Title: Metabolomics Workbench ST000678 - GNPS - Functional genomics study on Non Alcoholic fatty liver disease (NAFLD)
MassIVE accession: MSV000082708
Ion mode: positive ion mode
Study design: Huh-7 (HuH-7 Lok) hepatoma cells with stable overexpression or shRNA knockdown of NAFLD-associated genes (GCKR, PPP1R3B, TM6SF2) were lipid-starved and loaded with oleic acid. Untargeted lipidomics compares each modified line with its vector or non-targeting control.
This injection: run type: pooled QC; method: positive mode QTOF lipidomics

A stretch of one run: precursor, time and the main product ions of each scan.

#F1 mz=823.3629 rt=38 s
823.3596 (rel. 512)
453.1674 (rel. 82)
437.1928 (rel. 999)
409.1617 (rel. 183)

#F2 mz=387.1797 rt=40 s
369.1681 (rel. 21)
331.1303 (rel. 999)
281.1019 (rel. 35)
275.0674 (rel. 96)
267.1216 (rel. 96)
231.0768 (rel. 70)
175.0151 (rel. 315)
147.1121 (rel. 22)
129.0559 (rel. 30)
121.0645 (rel. 112)
119.0472 (rel. 28)
105.0705 (rel. 523)
83.0494 (rel. 22)
77.0405 (rel. 22)

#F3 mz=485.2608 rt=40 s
485.2660 (rel. 999)
467.3034 (rel. 14)
425.1613 (rel. 10)
425.1119 (rel. 10)
424.9751 (rel. 10)
413.2112 (rel. 13)
325.0826 (rel. 9)
71.0620 (rel. 362)
69.0483 (rel. 27)

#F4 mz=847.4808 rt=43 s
433.2424 (rel. 526)
432.2386 (rel. 511)
416.2160 (rel. 979)
415.2118 (rel. 999)
282.1415 (rel. 30)
281.1382 (rel. 70)
135.0806 (rel. 34)
120.0894 (rel. 36)
119.0859 (rel. 135)

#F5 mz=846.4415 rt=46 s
846.4433 (rel. 214)
432.2383 (rel. 424)
415.2110 (rel. 999)
281.1382 (rel. 58)
135.0800 (rel. 21)
119.0858 (rel. 82)

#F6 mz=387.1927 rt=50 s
387.1931 (rel. 999)
370.1834 (rel. 846)
331.1300 (rel. 555)
327.0775 (rel. 40)
314.1223 (rel. 468)
313.1216 (rel. 153)
275.0639 (rel. 60)
258.0567 (rel. 28)
257.0555 (rel. 29)
231.0748 (rel. 31)
227.0472 (rel. 31)
175.0152 (rel. 198)
105.0704 (rel. 19)
83.0514 (rel. 38)

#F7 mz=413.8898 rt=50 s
397.2007 (rel. 999)
263.1200 (rel. 164)
133.0600 (rel. 60)
119.0841 (rel. 287)

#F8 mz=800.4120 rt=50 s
800.4141 (rel. 557)
522.2224 (rel. 25)
454.1664 (rel. 39)
449.1391 (rel. 22)
432.2361 (rel. 379)
415.2107 (rel. 999)
386.2108 (rel. 315)
369.1809 (rel. 571)
313.1192 (rel. 133)
281.1382 (rel. 48)
135.0805 (rel. 26)
119.0853 (rel. 98)

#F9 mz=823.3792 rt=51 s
823.3781 (rel. 817)
455.1680 (rel. 211)
454.1711 (rel. 119)
453.1638 (rel. 190)
439.1985 (rel. 42)
438.1968 (rel. 82)
437.1929 (rel. 999)
409.2842 (rel. 24)
409.2532 (rel. 34)
409.2221 (rel. 20)
409.1722 (rel. 352)
408.1876 (rel. 40)
407.1837 (rel. 39)

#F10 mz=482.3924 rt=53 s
465.3578 (rel. 901)
447.3463 (rel. 999)
429.3335 (rel. 828)
422.2284 (rel. 38)
422.2091 (rel. 43)
419.3488 (rel. 72)
411.3252 (rel. 384)
401.3406 (rel. 241)
393.3112 (rel. 47)
387.3249 (rel. 88)
383.3329 (rel. 51)
331.2623 (rel. 59)
317.2409 (rel. 37)
305.2434 (rel. 43)

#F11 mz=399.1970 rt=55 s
399.1970 (rel. 899)
382.2953 (rel. 31)
346.2802 (rel. 33)
343.1295 (rel. 999)
338.9767 (rel. 102)
317.1181 (rel. 165)
299.1598 (rel. 32)
287.0704 (rel. 154)
235.1497 (rel. 32)
227.0528 (rel. 29)
227.0405 (rel. 48)
175.0097 (rel. 54)
129.0716 (rel. 31)
119.0861 (rel. 107)

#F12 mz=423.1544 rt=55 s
423.1582 (rel. 999)
406.1666 (rel. 99)
350.1054 (rel. 33)
350.0898 (rel. 23)
349.1024 (rel. 13)
346.0189 (rel. 44)
341.2202 (rel. 5)
233.0093 (rel. 8)
183.1182 (rel. 6)

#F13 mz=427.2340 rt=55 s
427.2332 (rel. 999)
410.3233 (rel. 35)
391.3235 (rel. 29)
363.3240 (rel. 7)
344.9857 (rel. 13)
339.2014 (rel. 10)
297.1404 (rel. 9)
284.1893 (rel. 6)
178.1205 (rel. 10)
119.0867 (rel. 13)
109.0667 (rel. 6)
89.0601 (rel. 5)
59.0631 (rel. 184)

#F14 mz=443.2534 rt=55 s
443.2549 (rel. 999)
426.2604 (rel. 25)
425.3542 (rel. 21)
425.3325 (rel. 15)
408.3101 (rel. 15)
408.2689 (rel. 28)
389.3410 (rel. 60)
360.1590 (rel. 14)
328.2913 (rel. 19)
291.1205 (rel. 14)
147.1149 (rel. 26)
119.0849 (rel. 240)
101.1084 (rel. 30)
59.0624 (rel. 245)

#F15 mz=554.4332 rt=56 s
554.4291 (rel. 548)
537.4146 (rel. 330)
519.4019 (rel. 999)
501.3899 (rel. 382)
483.3831 (rel. 104)
481.1808 (rel. 189)
465.3724 (rel. 56)
425.1041 (rel. 86)
387.2926 (rel. 48)
383.2935 (rel. 46)
369.2819 (rel. 72)
345.2876 (rel. 61)
274.2736 (rel. 50)
223.1694 (rel. 47)

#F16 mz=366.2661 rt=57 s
366.2642 (rel. 392)
349.2715 (rel. 157)
349.2057 (rel. 43)
348.2867 (rel. 180)
331.2592 (rel. 57)
306.1690 (rel. 20)
279.0942 (rel. 41)
244.1035 (rel. 38)
243.0962 (rel. 22)
212.1577 (rel. 26)
151.1075 (rel. 49)
88.1131 (rel. 999)
88.0764 (rel. 56)

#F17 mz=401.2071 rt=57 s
401.2057 (rel. 999)
384.2015 (rel. 16)
383.3305 (rel. 12)
366.3125 (rel. 14)
356.1695 (rel. 15)
348.3062 (rel. 22)
345.1432 (rel. 46)
341.1085 (rel. 34)
240.1365 (rel. 17)
134.0646 (rel. 13)
89.1164 (rel. 42)
88.1115 (rel. 126)
88.0736 (rel. 17)
59.0633 (rel. 550)

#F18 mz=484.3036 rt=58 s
484.3078 (rel. 999)
467.3705 (rel. 500)
449.3607 (rel. 472)
431.3504 (rel. 661)
413.3418 (rel. 325)
403.3560 (rel. 299)
395.3305 (rel. 37)
389.3420 (rel. 93)
371.3310 (rel. 39)
333.2760 (rel. 27)
327.2122 (rel. 43)
327.1982 (rel. 39)
291.2322 (rel. 30)
88.1129 (rel. 304)

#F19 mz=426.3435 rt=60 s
426.3493 (rel. 999)
409.3124 (rel. 676)
409.2038 (rel. 230)
409.1651 (rel. 99)
408.3419 (rel. 50)
391.2813 (rel. 164)
390.3432 (rel. 101)
283.1788 (rel. 92)
283.1634 (rel. 41)
215.2078 (rel. 52)
177.1092 (rel. 86)
133.0876 (rel. 78)
119.0839 (rel. 137)
88.1156 (rel. 89)

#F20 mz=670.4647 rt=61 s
653.2817 (rel. 21)
635.3243 (rel. 27)
608.2247 (rel. 20)
392.1656 (rel. 54)
391.1573 (rel. 45)
358.2527 (rel. 41)
358.1365 (rel. 26)
357.1970 (rel. 43)
313.1406 (rel. 29)
301.1412 (rel. 24)
274.2729 (rel. 999)
272.2595 (rel. 27)

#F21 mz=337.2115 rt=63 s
319.2714 (rel. 56)
319.2438 (rel. 28)
319.2191 (rel. 37)
305.2112 (rel. 91)
279.0906 (rel. 109)
276.9552 (rel. 35)
254.1535 (rel. 54)
221.1257 (rel. 54)
187.1175 (rel. 113)
159.1134 (rel. 49)
133.0987 (rel. 24)
133.0633 (rel. 286)
119.0845 (rel. 40)
59.0624 (rel. 999)

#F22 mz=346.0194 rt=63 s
346.0177 (rel. 999)
329.2333 (rel. 70)
329.0064 (rel. 59)
328.0041 (rel. 31)
311.2490 (rel. 31)
302.0257 (rel. 171)
297.2074 (rel. 80)
284.0178 (rel. 117)
265.1844 (rel. 71)
258.0336 (rel. 42)
242.0110 (rel. 42)
214.0479 (rel. 89)
212.0307 (rel. 38)
115.1208 (rel. 26)

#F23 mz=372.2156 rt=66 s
355.2878 (rel. 92)
355.2711 (rel. 50)
355.2480 (rel. 121)
355.1071 (rel. 188)
337.2683 (rel. 318)
337.1822 (rel. 179)
323.2536 (rel. 75)
323.2322 (rel. 59)
319.2624 (rel. 140)
305.2332 (rel. 57)
187.1085 (rel. 62)
60.0819 (rel. 131)
60.0643 (rel. 107)
59.0622 (rel. 999)

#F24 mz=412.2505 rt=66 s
412.2491 (rel. 999)
395.2766 (rel. 82)
377.3001 (rel. 251)
377.2473 (rel. 80)
359.3243 (rel. 59)
359.2915 (rel. 117)
359.2834 (rel. 59)
352.1660 (rel. 58)
311.1930 (rel. 73)
262.0544 (rel. 251)
245.1099 (rel. 81)
135.1145 (rel. 90)
133.0646 (rel. 123)
100.1111 (rel. 434)

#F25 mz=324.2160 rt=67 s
324.2154 (rel. 999)
307.2504 (rel. 43)
292.1839 (rel. 98)
289.2167 (rel. 69)
279.1700 (rel. 226)
279.1566 (rel. 214)
265.1469 (rel. 137)
264.0246 (rel. 40)
233.1940 (rel. 25)
223.1128 (rel. 49)
205.0887 (rel. 88)
205.0775 (rel. 47)
149.0226 (rel. 349)
69.0719 (rel. 34)

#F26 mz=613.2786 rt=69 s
596.1601 (rel. 43)
553.3017 (rel. 21)
335.1240 (rel. 999)
301.1397 (rel. 161)

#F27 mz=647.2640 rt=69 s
647.2556 (rel. 242)
587.3038 (rel. 58)
587.2543 (rel. 44)
369.1974 (rel. 35)
369.1736 (rel. 23)
335.2208 (rel. 55)
335.1260 (rel. 999)
279.1738 (rel. 20)

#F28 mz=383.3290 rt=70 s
383.3302 (rel. 999)
366.2853 (rel. 15)
365.3075 (rel. 53)
351.2672 (rel. 22)
348.2946 (rel. 34)
347.2880 (rel. 34)
333.2372 (rel. 19)
301.1400 (rel. 422)
249.1059 (rel. 16)
157.1030 (rel. 29)
133.0624 (rel. 43)
131.0860 (rel. 18)
119.0915 (rel. 25)
59.0617 (rel. 51)

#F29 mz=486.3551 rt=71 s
486.3581 (rel. 999)
469.3971 (rel. 67)
469.3750 (rel. 131)
451.3734 (rel. 117)
451.3481 (rel. 78)
433.3876 (rel. 55)
433.3620 (rel. 170)
415.3559 (rel. 253)
405.3742 (rel. 41)
405.3480 (rel. 30)
399.2523 (rel. 56)
397.3474 (rel. 83)
331.2583 (rel. 29)
88.1127 (rel. 311)

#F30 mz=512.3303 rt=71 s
512.3369 (rel. 999)
495.4004 (rel. 35)
495.3846 (rel. 22)
494.3946 (rel. 30)
494.3217 (rel. 78)
477.4126 (rel. 22)
477.3858 (rel. 129)
468.3599 (rel. 145)
459.4051 (rel. 40)
459.3763 (rel. 27)
441.3386 (rel. 28)
327.2076 (rel. 47)
184.0735 (rel. 116)
104.1052 (rel. 26)

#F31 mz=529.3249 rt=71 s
529.3321 (rel. 999)
516.3298 (rel. 94)
512.3990 (rel. 112)
512.3786 (rel. 124)
494.4189 (rel. 24)
494.3879 (rel. 140)
471.1905 (rel. 36)
470.2152 (rel. 24)
469.1829 (rel. 71)
458.3744 (rel. 35)
355.2353 (rel. 31)
336.2974 (rel. 40)
229.2200 (rel. 33)
59.0614 (rel. 74)

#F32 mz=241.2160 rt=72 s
241.2166 (rel. 401)
209.1890 (rel. 73)
205.1997 (rel. 43)
200.0600 (rel. 180)
200.0243 (rel. 86)
181.0910 (rel. 54)
181.0295 (rel. 159)
180.9798 (rel. 127)
163.1385 (rel. 43)
159.0310 (rel. 93)
158.9945 (rel. 154)
140.0011 (rel. 583)
98.9761 (rel. 999)
95.0866 (rel. 66)

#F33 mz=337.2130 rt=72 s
337.2147 (rel. 803)
279.0938 (rel. 33)
187.1116 (rel. 48)
159.1137 (rel. 47)
133.0645 (rel. 34)
59.0628 (rel. 999)

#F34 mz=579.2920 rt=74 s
579.2873 (rel. 27)
521.3416 (rel. 999)
520.3400 (rel. 127)
503.3317 (rel. 58)
301.1418 (rel. 104)
185.0751 (rel. 21)
184.0731 (rel. 109)

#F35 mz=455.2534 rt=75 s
437.3222 (rel. 60)
419.3533 (rel. 175)
402.3060 (rel. 116)
401.3441 (rel. 216)
395.3734 (rel. 86)
395.1027 (rel. 114)
391.3578 (rel. 114)
302.1408 (rel. 75)
177.1605 (rel. 77)
177.1352 (rel. 57)
141.0870 (rel. 34)
133.0757 (rel. 50)
119.0802 (rel. 31)
59.0622 (rel. 999)

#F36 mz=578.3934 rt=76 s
578.3915 (rel. 156)
520.3376 (rel. 999)
502.3267 (rel. 58)
184.0716 (rel. 124)

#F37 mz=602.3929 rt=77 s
602.3898 (rel. 234)
544.3400 (rel. 999)
526.3288 (rel. 51)
184.0718 (rel. 114)

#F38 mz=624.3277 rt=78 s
624.3217 (rel. 999)
566.3264 (rel. 64)
564.3074 (rel. 212)
564.2349 (rel. 52)
553.4177 (rel. 39)
542.3248 (rel. 892)
521.1834 (rel. 43)
507.2470 (rel. 51)
503.1866 (rel. 75)
483.2446 (rel. 313)
461.1992 (rel. 211)
262.0797 (rel. 37)
146.9813 (rel. 26)
104.1060 (rel. 43)

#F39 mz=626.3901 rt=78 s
568.3394 (rel. 999)
550.3292 (rel. 56)
544.3334 (rel. 22)
461.2169 (rel. 33)
184.0750 (rel. 73)
104.1071 (rel. 28)

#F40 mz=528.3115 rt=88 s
528.3134 (rel. 999)
511.3970 (rel. 63)
511.3481 (rel. 51)
510.3070 (rel. 116)
493.3715 (rel. 37)
493.2904 (rel. 25)
475.4055 (rel. 20)
475.3720 (rel. 28)
415.2105 (rel. 18)
387.2880 (rel. 266)
356.2938 (rel. 38)
339.2820 (rel. 25)
313.2664 (rel. 16)
231.1624 (rel. 17)

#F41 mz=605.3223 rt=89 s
605.3215 (rel. 946)
547.3593 (rel. 999)
546.3688 (rel. 58)
546.3410 (rel. 49)
545.3984 (rel. 21)
545.3022 (rel. 33)
184.0728 (rel. 83)
59.0624 (rel. 49)

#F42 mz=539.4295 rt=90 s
539.4321 (rel. 688)
522.4156 (rel. 152)
521.4194 (rel. 999)
521.3273 (rel. 83)
504.4073 (rel. 179)
503.4035 (rel. 304)
486.4044 (rel. 55)
486.3922 (rel. 72)
468.3918 (rel. 70)
467.3854 (rel. 92)
408.3189 (rel. 64)
407.3084 (rel. 64)
391.3453 (rel. 56)
379.2831 (rel. 63)

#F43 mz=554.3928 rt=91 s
554.3922 (rel. 142)
496.3394 (rel. 999)
478.3283 (rel. 66)
184.0732 (rel. 150)
104.1076 (rel. 21)

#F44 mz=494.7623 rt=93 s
478.3256 (rel. 402)
477.3414 (rel. 134)
434.3721 (rel. 638)
416.3621 (rel. 999)
184.0725 (rel. 374)
184.0638 (rel. 166)

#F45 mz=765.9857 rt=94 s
765.9916 (rel. 273)
534.3052 (rel. 21)
518.3214 (rel. 999)
459.2508 (rel. 195)

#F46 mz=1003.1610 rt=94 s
1003.1581 (rel. 999)
999.9548 (rel. 10)
992.6734 (rel. 167)
991.6685 (rel. 140)
910.5748 (rel. 5)
755.4926 (rel. 7)
754.9851 (rel. 10)
519.3245 (rel. 11)
518.3176 (rel. 29)
497.3390 (rel. 21)
496.3361 (rel. 64)
478.3297 (rel. 7)
459.2442 (rel. 9)
184.0731 (rel. 6)

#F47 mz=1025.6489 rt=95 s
1025.6543 (rel. 999)
1014.6735 (rel. 11)
1013.6803 (rel. 73)
1013.6486 (rel. 102)
542.3193 (rel. 83)
535.3050 (rel. 74)
535.2772 (rel. 8)
534.2948 (rel. 41)
518.3593 (rel. 32)
518.3176 (rel. 204)
497.3462 (rel. 87)
496.3356 (rel. 79)

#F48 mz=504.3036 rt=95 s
487.4058 (rel. 79)
487.3170 (rel. 29)
486.3032 (rel. 354)
445.2804 (rel. 53)
383.9620 (rel. 45)
363.2887 (rel. 999)
345.2781 (rel. 30)
332.3086 (rel. 40)
332.2894 (rel. 30)
281.2509 (rel. 38)
240.1029 (rel. 25)
216.0681 (rel. 24)
104.1050 (rel. 53)
86.0954 (rel. 21)

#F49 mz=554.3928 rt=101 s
554.3888 (rel. 154)
496.3394 (rel. 999)
478.3284 (rel. 64)
184.0732 (rel. 104)
104.1076 (rel. 21)

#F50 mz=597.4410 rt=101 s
579.3665 (rel. 88)
535.3072 (rel. 118)
535.2686 (rel. 69)
534.2845 (rel. 23)
518.3123 (rel. 25)
510.3547 (rel. 60)
497.3449 (rel. 208)
496.3417 (rel. 999)
481.2700 (rel. 29)
478.3252 (rel. 22)
185.0854 (rel. 32)
184.0711 (rel. 207)
104.1047 (rel. 40)
59.0638 (rel. 21)

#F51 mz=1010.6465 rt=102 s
776.4884 (rel. 48)
546.3587 (rel. 77)
545.3369 (rel. 113)
544.3401 (rel. 999)
534.2922 (rel. 58)
519.3279 (rel. 46)
518.3210 (rel. 822)
515.3137 (rel. 45)
497.3301 (rel. 67)
496.3481 (rel. 100)
496.3253 (rel. 75)
485.2611 (rel. 50)
459.2542 (rel. 60)
104.1111 (rel. 74)

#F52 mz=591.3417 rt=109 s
574.4245 (rel. 999)
573.4659 (rel. 138)
573.4422 (rel. 138)
573.3755 (rel. 138)
555.3894 (rel. 136)
533.3793 (rel. 133)
533.3646 (rel. 222)
531.3375 (rel. 133)
511.4556 (rel. 261)
511.4311 (rel. 130)
494.4170 (rel. 171)
311.2292 (rel. 136)
305.1685 (rel. 134)
59.0616 (rel. 244)

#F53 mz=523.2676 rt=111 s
523.2687 (rel. 73)
521.6907 (rel. 40)
505.3475 (rel. 724)
446.2758 (rel. 32)
340.2941 (rel. 66)
258.1109 (rel. 33)
185.0760 (rel. 287)
184.0731 (rel. 999)
124.9992 (rel. 48)
105.1109 (rel. 54)
104.1070 (rel. 197)
86.0972 (rel. 34)

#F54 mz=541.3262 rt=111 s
541.3261 (rel. 999)
524.4219 (rel. 47)
523.4493 (rel. 111)
523.3882 (rel. 47)
505.4320 (rel. 97)
505.4182 (rel. 80)
504.3546 (rel. 175)
488.4246 (rel. 39)
483.3724 (rel. 296)
482.3788 (rel. 67)
470.4151 (rel. 44)
393.1742 (rel. 40)
281.2383 (rel. 73)
184.0747 (rel. 62)

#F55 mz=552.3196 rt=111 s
552.3195 (rel. 999)
535.3938 (rel. 180)
496.3415 (rel. 65)
494.2283 (rel. 562)
472.3948 (rel. 169)
427.3297 (rel. 40)
237.1569 (rel. 30)
185.0779 (rel. 106)
184.0856 (rel. 79)
184.0747 (rel. 145)
88.1100 (rel. 335)

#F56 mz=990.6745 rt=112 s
990.6885 (rel. 999)
548.3268 (rel. 13)
544.3369 (rel. 627)
532.3354 (rel. 60)
511.3583 (rel. 170)
510.3844 (rel. 20)
510.3584 (rel. 99)
510.3383 (rel. 34)
493.3629 (rel. 21)
485.2586 (rel. 42)
480.3463 (rel. 24)

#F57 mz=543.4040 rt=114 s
543.3963 (rel. 999)
541.6997 (rel. 10)
541.6586 (rel. 16)
525.4025 (rel. 10)
508.4532 (rel. 10)
490.4196 (rel. 13)
487.1660 (rel. 14)
485.3536 (rel. 12)
485.2605 (rel. 72)
484.2491 (rel. 52)
483.2709 (rel. 9)
483.2156 (rel. 26)
483.1956 (rel. 48)
460.1607 (rel. 12)

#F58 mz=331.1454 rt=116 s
331.1472 (rel. 134)
314.1490 (rel. 53)
313.1382 (rel. 77)
301.1655 (rel. 24)
237.1660 (rel. 78)
235.1487 (rel. 999)
223.1464 (rel. 69)
220.1231 (rel. 675)
206.0873 (rel. 36)
205.0954 (rel. 63)
150.0297 (rel. 64)
149.0194 (rel. 88)
92.0592 (rel. 35)
91.0549 (rel. 53)

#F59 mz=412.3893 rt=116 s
412.3889 (rel. 999)
395.3567 (rel. 94)
395.3208 (rel. 169)
395.2880 (rel. 94)
359.3054 (rel. 170)
88.1084 (rel. 35)
59.0640 (rel. 273)

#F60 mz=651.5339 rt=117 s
651.5248 (rel. 999)
633.4835 (rel. 7)
521.1462 (rel. 18)
184.0720 (rel. 31)
59.0611 (rel. 60)

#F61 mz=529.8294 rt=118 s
529.8279 (rel. 999)
528.1490 (rel. 16)
500.3067 (rel. 88)
493.3411 (rel. 103)
492.3486 (rel. 143)
491.2914 (rel. 48)
471.2943 (rel. 39)
471.2683 (rel. 23)
446.2115 (rel. 38)
366.1861 (rel. 21)
329.2129 (rel. 32)
327.2862 (rel. 19)
242.9135 (rel. 22)
104.1093 (rel. 57)

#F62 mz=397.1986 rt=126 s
397.1989 (rel. 999)
352.3350 (rel. 91)
352.3201 (rel. 311)
335.2888 (rel. 79)
263.1385 (rel. 18)
199.1090 (rel. 46)
197.1214 (rel. 46)
135.0823 (rel. 50)
119.0840 (rel. 352)

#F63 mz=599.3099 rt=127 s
599.3062 (rel. 999)
531.2733 (rel. 501)
470.2430 (rel. 29)
411.1843 (rel. 21)
411.1635 (rel. 41)
397.1960 (rel. 54)
364.1894 (rel. 19)
307.1064 (rel. 12)
219.1738 (rel. 45)
133.0654 (rel. 55)
119.0862 (rel. 136)
69.0476 (rel. 70)

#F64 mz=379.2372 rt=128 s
379.2380 (rel. 300)
362.2083 (rel. 151)
319.1968 (rel. 196)
250.0858 (rel. 999)
232.0777 (rel. 798)
204.0788 (rel. 108)
203.0773 (rel. 25)
177.0743 (rel. 51)
71.0894 (rel. 26)

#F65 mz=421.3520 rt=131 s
421.3475 (rel. 999)
403.3626 (rel. 304)
326.0462 (rel. 137)
320.1911 (rel. 203)
239.1472 (rel. 789)
231.0201 (rel. 38)
205.0412 (rel. 36)
180.1592 (rel. 135)
177.1136 (rel. 101)
133.0884 (rel. 233)

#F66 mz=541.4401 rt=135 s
524.4720 (rel. 90)
524.4443 (rel. 315)
524.4235 (rel. 125)
523.4313 (rel. 999)
506.4340 (rel. 545)
506.4076 (rel. 77)
505.4266 (rel. 635)
488.4455 (rel. 73)
488.4202 (rel. 210)
487.4233 (rel. 100)
421.2255 (rel. 117)
377.2185 (rel. 129)
327.2057 (rel. 71)
317.2061 (rel. 118)

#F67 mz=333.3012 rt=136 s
333.3042 (rel. 685)
316.2489 (rel. 444)
284.2616 (rel. 316)
284.2222 (rel. 421)
282.1760 (rel. 105)
185.1168 (rel. 85)
151.0932 (rel. 999)
149.0581 (rel. 458)
89.0616 (rel. 177)

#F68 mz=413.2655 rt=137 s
413.2678 (rel. 999)
301.1288 (rel. 12)
295.1956 (rel. 185)
295.1793 (rel. 34)
223.1005 (rel. 20)
133.0686 (rel. 38)
59.0642 (rel. 51)

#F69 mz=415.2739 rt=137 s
415.2771 (rel. 253)
355.2758 (rel. 34)
355.2475 (rel. 46)
355.2155 (rel. 265)
313.2059 (rel. 27)
296.1963 (rel. 42)
295.1958 (rel. 999)
119.0915 (rel. 45)

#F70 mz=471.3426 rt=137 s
471.3444 (rel. 999)
411.2132 (rel. 31)
310.1689 (rel. 144)
59.0624 (rel. 6)

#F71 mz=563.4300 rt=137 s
563.4267 (rel. 999)
504.2554 (rel. 749)
503.2553 (rel. 121)
339.2465 (rel. 67)
283.1858 (rel. 82)
105.1095 (rel. 32)
104.1076 (rel. 123)

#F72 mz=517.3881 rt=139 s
517.3892 (rel. 999)
482.3518 (rel. 24)
474.2767 (rel. 24)
457.2666 (rel. 35)
237.1464 (rel. 94)
59.0626 (rel. 21)

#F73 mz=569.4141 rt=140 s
569.4169 (rel. 999)
551.4677 (rel. 181)
534.4695 (rel. 27)
534.4418 (rel. 41)
533.4480 (rel. 41)
525.3931 (rel. 109)
524.3585 (rel. 163)
511.3445 (rel. 81)
466.2388 (rel. 51)
465.2327 (rel. 77)
279.2314 (rel. 69)
59.0674 (rel. 14)

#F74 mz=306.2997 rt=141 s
306.2971 (rel. 368)
289.2764 (rel. 999)
219.1727 (rel. 57)
139.0697 (rel. 23)
107.0705 (rel. 911)
89.0610 (rel. 333)
63.0522 (rel. 31)

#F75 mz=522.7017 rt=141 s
506.3454 (rel. 76)
504.4216 (rel. 528)
504.4006 (rel. 528)
469.4048 (rel. 146)
445.2735 (rel. 71)
184.0716 (rel. 999)
125.0023 (rel. 150)
104.1063 (rel. 257)

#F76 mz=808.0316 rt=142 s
808.0319 (rel. 318)
546.3531 (rel. 999)
487.2796 (rel. 157)

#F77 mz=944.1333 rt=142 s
944.1349 (rel. 999)
901.4688 (rel. 66)
816.0375 (rel. 71)
816.0059 (rel. 142)
786.4816 (rel. 77)
546.3487 (rel. 372)
546.3201 (rel. 26)
487.2835 (rel. 49)
104.1103 (rel. 76)

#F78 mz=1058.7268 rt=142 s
1058.7227 (rel. 999)
1048.7660 (rel. 19)
1047.7224 (rel. 396)
546.3701 (rel. 11)
546.3501 (rel. 37)
524.3729 (rel. 61)
506.3597 (rel. 10)
487.2772 (rel. 9)

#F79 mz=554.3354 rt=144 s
554.3339 (rel. 999)
546.3542 (rel. 312)
537.4095 (rel. 92)
537.1953 (rel. 82)
519.4351 (rel. 40)
501.4001 (rel. 93)
496.3680 (rel. 50)
496.3417 (rel. 161)
487.3077 (rel. 53)
487.2784 (rel. 94)
453.1907 (rel. 49)
377.0907 (rel. 86)
341.3163 (rel. 39)
104.1082 (rel. 111)

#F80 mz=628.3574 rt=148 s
628.3592 (rel. 999)
611.4741 (rel. 354)
611.3486 (rel. 101)
583.3541 (rel. 27)
568.3350 (rel. 86)
546.3525 (rel. 695)
487.2784 (rel. 254)
465.2336 (rel. 212)
415.2531 (rel. 181)
346.0226 (rel. 51)
295.2262 (rel. 62)
221.1382 (rel. 28)
177.1133 (rel. 51)
133.0854 (rel. 68)

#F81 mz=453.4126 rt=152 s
436.4022 (rel. 28)
436.3741 (rel. 699)
435.3542 (rel. 64)
409.2803 (rel. 53)
240.1504 (rel. 865)
239.1499 (rel. 999)
195.1246 (rel. 64)
178.1195 (rel. 47)
177.1087 (rel. 102)
151.0985 (rel. 54)
134.0904 (rel. 121)
133.0865 (rel. 288)
90.0626 (rel. 31)
89.0616 (rel. 119)

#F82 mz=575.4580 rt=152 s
575.4633 (rel. 999)
557.4761 (rel. 69)
557.4504 (rel. 204)
539.4651 (rel. 68)
515.3522 (rel. 132)
463.3278 (rel. 52)
461.3785 (rel. 94)
417.3664 (rel. 30)
411.3273 (rel. 30)
403.3560 (rel. 88)
389.3380 (rel. 58)
280.1592 (rel. 41)
205.0914 (rel. 56)
149.0263 (rel. 33)

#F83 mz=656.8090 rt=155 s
656.8067 (rel. 242)
654.3283 (rel. 111)
640.3065 (rel. 70)
639.3096 (rel. 999)
638.3078 (rel. 58)
637.3015 (rel. 650)
583.2458 (rel. 362)
582.2443 (rel. 81)
581.2397 (rel. 256)
527.1830 (rel. 86)
526.1821 (rel. 67)
525.1807 (rel. 49)
469.1153 (rel. 23)
393.0910 (rel. 25)

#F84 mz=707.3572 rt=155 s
707.3500 (rel. 999)
637.3026 (rel. 30)
71.0615 (rel. 149)
69.0468 (rel. 20)

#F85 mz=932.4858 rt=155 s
932.4835 (rel. 135)
654.3301 (rel. 548)
637.3027 (rel. 999)
581.2386 (rel. 97)

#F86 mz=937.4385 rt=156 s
937.4359 (rel. 999)
659.2850 (rel. 888)
655.3370 (rel. 27)
654.3311 (rel. 23)
638.2968 (rel. 22)
637.3059 (rel. 41)
583.3725 (rel. 21)
301.1380 (rel. 357)

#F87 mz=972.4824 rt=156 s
972.4781 (rel. 242)
654.3300 (rel. 319)
638.3058 (rel. 44)
637.3026 (rel. 999)
581.2398 (rel. 165)
525.1780 (rel. 26)

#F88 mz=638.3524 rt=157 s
582.2445 (rel. 999)
581.2419 (rel. 142)
526.1819 (rel. 253)
525.1788 (rel. 89)
470.1208 (rel. 45)
469.1164 (rel. 27)
394.0881 (rel. 47)
393.0860 (rel. 49)
338.0263 (rel. 35)
337.0233 (rel. 69)

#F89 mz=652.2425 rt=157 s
637.3137 (rel. 251)
635.2874 (rel. 999)
581.2324 (rel. 126)
579.2304 (rel. 227)
184.0730 (rel. 100)

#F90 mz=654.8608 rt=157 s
638.3087 (rel. 522)
637.3038 (rel. 999)
582.2456 (rel. 156)
581.2418 (rel. 483)
526.1793 (rel. 32)
525.1779 (rel. 144)
469.1144 (rel. 28)
393.0855 (rel. 40)
337.0236 (rel. 40)

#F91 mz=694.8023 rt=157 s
694.8120 (rel. 465)
686.2863 (rel. 219)
656.2857 (rel. 175)
654.3120 (rel. 40)
637.3063 (rel. 603)
634.4335 (rel. 29)
581.2733 (rel. 37)
581.2437 (rel. 220)
579.5363 (rel. 999)
547.1136 (rel. 27)
525.1654 (rel. 27)
407.2664 (rel. 24)
59.0628 (rel. 51)
